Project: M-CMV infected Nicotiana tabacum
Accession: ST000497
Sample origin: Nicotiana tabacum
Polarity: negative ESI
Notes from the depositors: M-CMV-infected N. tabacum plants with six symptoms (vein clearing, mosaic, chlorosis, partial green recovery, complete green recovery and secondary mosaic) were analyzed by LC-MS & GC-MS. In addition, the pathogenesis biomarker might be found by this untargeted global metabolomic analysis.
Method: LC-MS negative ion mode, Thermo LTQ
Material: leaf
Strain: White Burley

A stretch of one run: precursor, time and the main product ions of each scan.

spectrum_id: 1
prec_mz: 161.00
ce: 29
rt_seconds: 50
peaks:
- {mass: 116.79, RelativeIntensity: 100}

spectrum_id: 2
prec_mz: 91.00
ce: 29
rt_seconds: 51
peaks:
- {mass: 59.95, RelativeIntensity: 1}
- {mass: 70.98, RelativeIntensity: 1}
- {mass: 72.94, RelativeIntensity: 1}
- {mass: 89.01, RelativeIntensity: 1}
- {mass: 90.77, RelativeIntensity: 100}

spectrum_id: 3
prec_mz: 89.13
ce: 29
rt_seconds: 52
peaks:
- {mass: 70.91, RelativeIntensity: 1}
- {mass: 88.78, RelativeIntensity: 100}

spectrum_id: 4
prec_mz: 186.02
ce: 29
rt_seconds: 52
peaks:
- {mass: 74.82, RelativeIntensity: 8}
- {mass: 88.92, RelativeIntensity: 6}
- {mass: 89.89, RelativeIntensity: 8}
- {mass: 90.89, RelativeIntensity: 16}
- {mass: 91.93, RelativeIntensity: 16}
- {mass: 92.82, RelativeIntensity: 24}
- {mass: 100.66, RelativeIntensity: 25}
- {mass: 102.86, RelativeIntensity: 6}
- {mass: 115.88, RelativeIntensity: 13}
- {mass: 116.94, RelativeIntensity: 13}
- {mass: 121.88, RelativeIntensity: 7}
- {mass: 123.03, RelativeIntensity: 19}
- {mass: 123.88, RelativeIntensity: 53}
- {mass: 124.90, RelativeIntensity: 18}
- {mass: 128.05, RelativeIntensity: 3}
- {mass: 135.10, RelativeIntensity: 3}
- {mass: 135.94, RelativeIntensity: 9}
- {mass: 140.78, RelativeIntensity: 36}
- {mass: 142.02, RelativeIntensity: 16}
- {mass: 142.90, RelativeIntensity: 3}
- {mass: 145.90, RelativeIntensity: 11}
- {mass: 146.88, RelativeIntensity: 38}
- {mass: 147.97, RelativeIntensity: 47}
- {mass: 148.82, RelativeIntensity: 10}
- {mass: 154.91, RelativeIntensity: 12}
- {mass: 156.01, RelativeIntensity: 3}
- {mass: 165.84, RelativeIntensity: 44}
- {mass: 166.93, RelativeIntensity: 100}
- {mass: 168.02, RelativeIntensity: 71}
- {mass: 169.01, RelativeIntensity: 8}
- {mass: 170.19, RelativeIntensity: 5}
- {mass: 186.04, RelativeIntensity: 6}

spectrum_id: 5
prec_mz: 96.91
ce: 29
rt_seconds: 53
peaks:
- {mass: 52.73, RelativeIntensity: 3}
- {mass: 96.67, RelativeIntensity: 100}

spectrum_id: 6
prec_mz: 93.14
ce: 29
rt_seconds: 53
peaks:
- {mass: 61.92, RelativeIntensity: 1}
- {mass: 73.89, RelativeIntensity: 1}
- {mass: 74.90, RelativeIntensity: 1}
- {mass: 92.77, RelativeIntensity: 100}

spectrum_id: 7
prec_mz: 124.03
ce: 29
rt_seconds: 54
peaks:
- {mass: 61.63, RelativeIntensity: 100}
- {mass: 79.04, RelativeIntensity: 11}
- {mass: 79.70, RelativeIntensity: 78}
- {mass: 103.88, RelativeIntensity: 3}
- {mass: 104.90, RelativeIntensity: 8}
- {mass: 123.78, RelativeIntensity: 14}

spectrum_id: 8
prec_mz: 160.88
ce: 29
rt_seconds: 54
peaks:
- {mass: 116.84, RelativeIntensity: 100}
- {mass: 130.87, RelativeIntensity: 5}

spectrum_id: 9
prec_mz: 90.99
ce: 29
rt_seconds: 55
peaks:
- {mass: 59.92, RelativeIntensity: 1}
- {mass: 72.03, RelativeIntensity: 1}
- {mass: 73.00, RelativeIntensity: 1}
- {mass: 90.72, RelativeIntensity: 100}

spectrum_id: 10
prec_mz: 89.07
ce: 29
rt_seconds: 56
peaks:
- {mass: 70.95, RelativeIntensity: 1}
- {mass: 88.68, RelativeIntensity: 100}

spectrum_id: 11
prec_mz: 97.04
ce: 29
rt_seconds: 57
peaks:
- {mass: 52.55, RelativeIntensity: 3}
- {mass: 96.71, RelativeIntensity: 100}

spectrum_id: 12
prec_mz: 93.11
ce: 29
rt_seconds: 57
peaks:
- {mass: 59.05, RelativeIntensity: 1}
- {mass: 61.94, RelativeIntensity: 1}
- {mass: 92.72, RelativeIntensity: 100}
